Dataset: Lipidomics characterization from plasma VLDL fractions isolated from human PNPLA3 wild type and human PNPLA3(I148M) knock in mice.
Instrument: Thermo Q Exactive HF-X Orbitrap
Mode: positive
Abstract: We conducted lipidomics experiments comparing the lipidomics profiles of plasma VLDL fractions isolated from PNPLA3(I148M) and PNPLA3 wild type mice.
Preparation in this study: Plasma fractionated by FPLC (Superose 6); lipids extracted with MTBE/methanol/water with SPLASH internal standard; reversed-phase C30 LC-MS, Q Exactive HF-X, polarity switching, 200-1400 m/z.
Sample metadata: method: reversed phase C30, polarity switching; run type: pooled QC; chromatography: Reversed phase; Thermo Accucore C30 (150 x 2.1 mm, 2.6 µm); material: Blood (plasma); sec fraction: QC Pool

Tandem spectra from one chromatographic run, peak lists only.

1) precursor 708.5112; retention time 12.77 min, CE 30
m/z|интенсивность
678.8168|111
615.2239|116
607.3871|203
551.3259|456
495.2644|999
439.2003|103
438.9907|105
268.9543|98
242.8365|104
214.1781|94
161.8699|95
146.0427|101
134.1210|97
95.0885|90

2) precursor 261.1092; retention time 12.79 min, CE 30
m/z|интенсивность
261.1089|999
175.9543|48
173.0802|52
171.9260|47
161.9671|49
119.9325|44
107.8874|46
53.9947|42

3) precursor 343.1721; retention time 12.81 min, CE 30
m/z|интенсивность
343.1717|932
337.7641|131
301.1249|281
283.1144|341
259.0776|159
241.0675|452
224.1930|135
211.8848|270
211.8713|999
211.0934|218
163.0750|941
109.1337|121
105.0338|446

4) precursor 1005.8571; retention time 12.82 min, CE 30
m/z|интенсивность
1005.8555|999
880.9910|63
705.5884|741
656.4301|60
211.9736|458
211.9610|67
199.9197|67
196.1197|52
141.9046|56

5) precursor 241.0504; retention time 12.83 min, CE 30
m/z|интенсивность
241.0503|888
179.9756|115
177.0080|999
162.9925|262
157.0128|129
146.9691|127
61.9908|162
51.0128|133

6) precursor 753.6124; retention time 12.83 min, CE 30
m/z|интенсивность
184.0729|999
97.0763|46
86.0968|50

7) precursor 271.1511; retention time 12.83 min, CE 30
m/z|интенсивность
271.1507|999
229.1038|184
213.1088|34
211.0933|116
167.1039|103
115.0367|28

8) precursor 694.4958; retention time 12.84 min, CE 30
m/z|интенсивность
636.8155|188
630.1505|177
596.4259|187
594.7486|189
551.3256|554
495.2646|999
412.4335|217
403.3345|174
294.7191|210
266.9666|190
193.1518|184
159.8907|194
100.1123|218
98.8692|165

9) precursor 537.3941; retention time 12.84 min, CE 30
m/z|интенсивность
537.3925|325
299.3048|152
282.2784|999
281.2943|244
69.0452|90

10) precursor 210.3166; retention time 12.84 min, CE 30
m/z|интенсивность
193.1331|163
168.0764|999

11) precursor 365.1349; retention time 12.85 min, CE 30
m/z|интенсивность
365.1351|529
313.1092|114
228.2691|90
211.1687|999
211.1591|206

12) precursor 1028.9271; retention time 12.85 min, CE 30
m/z|интенсивность
703.0653|53
402.3553|100
401.3515|364
385.3289|191
384.3246|999
355.2994|101
131.0856|46
117.0702|49
105.0704|80
83.0609|46

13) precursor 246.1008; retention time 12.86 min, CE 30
m/z|интенсивность
211.1235|999
211.1136|170
163.0274|178
143.9966|181
125.9862|193
91.9861|93
84.9602|571
56.9959|99

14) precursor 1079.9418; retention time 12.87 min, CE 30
m/z|интенсивность
97.0762|999

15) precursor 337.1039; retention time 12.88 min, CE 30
m/z|интенсивность
337.1040|999
239.1839|99
201.8431|109
155.1195|90
111.0653|95
100.1384|85
91.8601|76
62.0194|88
51.9263|77

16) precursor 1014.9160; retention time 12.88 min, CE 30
m/z|интенсивность
769.2448|40
702.4540|64
401.3513|268
384.3250|999
384.2979|69
367.2989|59
355.2984|97
131.0853|48
105.0700|89

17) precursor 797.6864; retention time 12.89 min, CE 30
m/z|интенсивность
97.0762|999

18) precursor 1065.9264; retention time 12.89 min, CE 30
m/z|интенсивность
705.0749|56
401.3520|207
384.3251|627
355.2988|55
83.0608|999

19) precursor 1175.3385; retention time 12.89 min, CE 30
m/z|интенсивность
842.1777|976
821.8830|999
511.4591|841
382.4597|838
378.1124|825
356.3043|873
295.2595|919
246.0699|897

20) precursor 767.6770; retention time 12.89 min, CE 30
m/z|интенсивность
386.3403|41
184.0731|87
83.0607|999

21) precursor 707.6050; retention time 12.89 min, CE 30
m/z|интенсивность
707.6038|999
702.5424|14
702.4817|23
585.3967|11
203.1680|11
161.9157|10
152.9711|11
71.9883|10
62.0164|13

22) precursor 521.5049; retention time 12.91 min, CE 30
m/z|интенсивность
521.5037|999
509.9158|48
479.7806|52
296.0571|47
202.9788|45
167.8284|42
141.9696|46
140.9800|40
112.1016|50
110.8903|41
93.0369|64
75.0266|62
69.0452|771
57.9437|44

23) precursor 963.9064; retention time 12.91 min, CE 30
m/z|интенсивность
707.2224|46
645.6274|345
381.3829|999
364.3568|250
359.0278|57
355.0685|51
299.0613|43
225.0424|85
100.1123|362

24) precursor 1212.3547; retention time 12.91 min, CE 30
m/z|интенсивность
1014.1461|904
865.6236|861
718.3628|972
707.1932|999
313.6875|807
229.7406|710
198.8586|784
171.1631|837
161.8163|863

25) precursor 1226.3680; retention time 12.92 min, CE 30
m/z|интенсивность
705.7319|49
97.0762|999

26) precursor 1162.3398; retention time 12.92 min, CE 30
m/z|интенсивность
960.1475|607
768.0432|532
755.0275|530
714.1890|547
700.2964|651
700.2394|662
359.0276|999
355.0689|605
299.0603|999
291.8494|618
240.2441|542
167.0340|488
87.8745|458

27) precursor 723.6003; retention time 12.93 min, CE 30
m/z|интенсивность
723.5991|999
710.8287|9
699.7353|9
551.3255|10
495.2656|21
436.9018|9
346.9033|8
210.9239|63
210.9114|25
146.9814|28
93.0065|7
59.0609|15

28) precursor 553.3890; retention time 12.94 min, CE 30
m/z|интенсивность
542.1626|435
510.9975|412
340.3192|374
313.1804|999
309.1461|379
230.2290|376
223.2648|371
67.0707|357

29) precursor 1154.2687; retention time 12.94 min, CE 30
m/z|интенсивность
1154.2783|999
936.7950|174
911.4466|182
601.2994|176
569.7879|167
475.1285|196
363.0226|455
362.0260|255
361.0254|383
360.0647|186
360.0273|248
359.0646|414
359.0274|272
358.0666|302
357.0664|499
356.0685|221
302.0584|285
301.0583|310
300.0615|165
299.0610|240
289.8875|173
287.0067|705
286.0088|350
285.0095|344
250.9161|182
167.0551|230
101.9112|147
91.0577|581

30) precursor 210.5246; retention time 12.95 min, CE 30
m/z|интенсивность
193.1333|280
192.1013|199
168.0767|999
149.0596|351
147.0497|288
128.0193|569
113.0284|205
107.0534|194
78.9847|190
62.0372|213

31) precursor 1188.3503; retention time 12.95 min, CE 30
m/z|интенсивность
910.2612|280
734.6867|291
705.8586|402
705.7833|699
600.6077|273
481.9711|263
418.9944|393
415.0348|307
359.0271|738
355.0693|414
299.0615|659
285.0092|999
225.0428|261
167.0550|500
146.9816|457
130.1653|267
103.9307|246
95.9836|285
91.0578|493

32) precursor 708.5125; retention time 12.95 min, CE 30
m/z|интенсивность
706.2866|116
636.9888|162
607.3895|133
568.4511|121
551.3273|466
506.7320|122
495.2647|999
487.6913|130
455.8881|117
329.1760|111
290.2294|132
282.8282|121
229.2798|117

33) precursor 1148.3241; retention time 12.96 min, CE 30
m/z|интенсивность
429.0878|47
361.0248|283
360.0277|328
359.0274|837
357.0666|321
356.0694|364
355.0690|999
344.9753|61
343.0154|52
342.0178|64
341.0169|197
301.0578|129
300.0614|182
299.0609|613
287.0057|165
286.0090|231
285.0089|844
281.0504|150
268.9779|98
266.9984|69
239.0943|128
226.0423|43
225.0424|196
223.0631|159
221.0839|68
167.0551|232
149.0446|297
91.0577|279

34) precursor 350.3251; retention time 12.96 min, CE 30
m/z|интенсивность
322.2196|163
211.7916|587
211.7775|999
151.0960|409
102.9115|165
89.0600|723
86.1176|163
69.0151|164

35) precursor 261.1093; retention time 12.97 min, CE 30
m/z|интенсивность
261.1091|999
155.7084|62
95.1915|69

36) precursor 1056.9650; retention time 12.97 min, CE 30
m/z|интенсивность
855.8087|45
699.3306|62
401.3510|132
384.3254|464
322.8165|42
209.8591|44
133.1255|42
74.0969|999

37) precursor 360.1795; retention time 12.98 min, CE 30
m/z|интенсивность
242.9238|110
163.0748|999
114.9106|127
105.0335|143
55.0791|109

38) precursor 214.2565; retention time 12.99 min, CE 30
m/z|интенсивность
211.8848|999
211.8725|306
191.0237|819
154.1222|136
136.8673|120
74.9739|120

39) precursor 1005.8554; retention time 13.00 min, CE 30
m/z|интенсивность
1005.8539|999
705.5884|789

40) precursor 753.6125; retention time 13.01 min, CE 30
m/z|интенсивность
213.0437|50
184.0728|999
86.0967|54

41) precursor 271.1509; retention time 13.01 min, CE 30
m/z|интенсивность
271.1509|999
229.1041|184
211.0935|85
210.2695|198
210.2568|325
205.1940|33
202.8797|35
167.1042|55
106.9616|40
71.9762|35
67.8897|36

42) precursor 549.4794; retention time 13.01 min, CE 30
m/z|интенсивность
549.4797|999
505.5495|92
334.2904|101
178.1047|91
173.0143|87
161.8990|84
79.0677|78
75.0265|159
73.0004|72
69.0452|805
65.0874|95

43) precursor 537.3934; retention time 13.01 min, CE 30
m/z|интенсивность
537.3923|156
299.3048|164
282.2783|999
281.2942|231
69.0452|69

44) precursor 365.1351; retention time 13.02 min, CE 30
m/z|интенсивность
365.1346|999
229.1648|261
219.8682|246
197.8568|227
135.1611|278
77.0065|208
61.9219|221

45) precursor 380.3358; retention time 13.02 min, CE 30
m/z|интенсивность
352.8589|236
231.2478|267
195.1223|277
174.0197|228
151.9291|261
145.8305|216
134.9012|233
133.0855|521
89.0600|999
83.8654|201

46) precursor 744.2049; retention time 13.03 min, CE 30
m/z|интенсивность
700.2395|51
415.0355|180
386.3409|94
384.3257|57
359.0274|594
355.0689|147
344.9751|207
341.0176|80
299.0608|999
285.0086|152
281.0500|176
239.0944|350
225.0422|231
223.0632|43
221.0835|127
184.0729|501
167.0551|454
149.0446|292
114.0734|61
91.0576|429
73.0473|395
59.0610|202

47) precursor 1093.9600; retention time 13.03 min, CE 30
m/z|интенсивность
111.0917|999

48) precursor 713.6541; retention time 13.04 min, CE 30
m/z|интенсивность
700.3097|182
698.9958|302
650.5125|188
479.4048|164
431.1678|150
422.8781|166
414.3725|999
384.3248|551
355.2983|160
312.8103|152
262.1136|160
220.9798|169
105.0701|600
90.0061|143
84.1126|143
74.0109|144

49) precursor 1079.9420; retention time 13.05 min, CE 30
m/z|интенсивность
97.0762|999

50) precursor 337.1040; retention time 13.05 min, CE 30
m/z|интенсивность
337.1039|999
287.3252|117
200.0247|121
175.0312|117
100.0836|114

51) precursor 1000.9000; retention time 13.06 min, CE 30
m/z|интенсивность
401.3514|294
384.3249|999
355.2990|98
131.0853|51
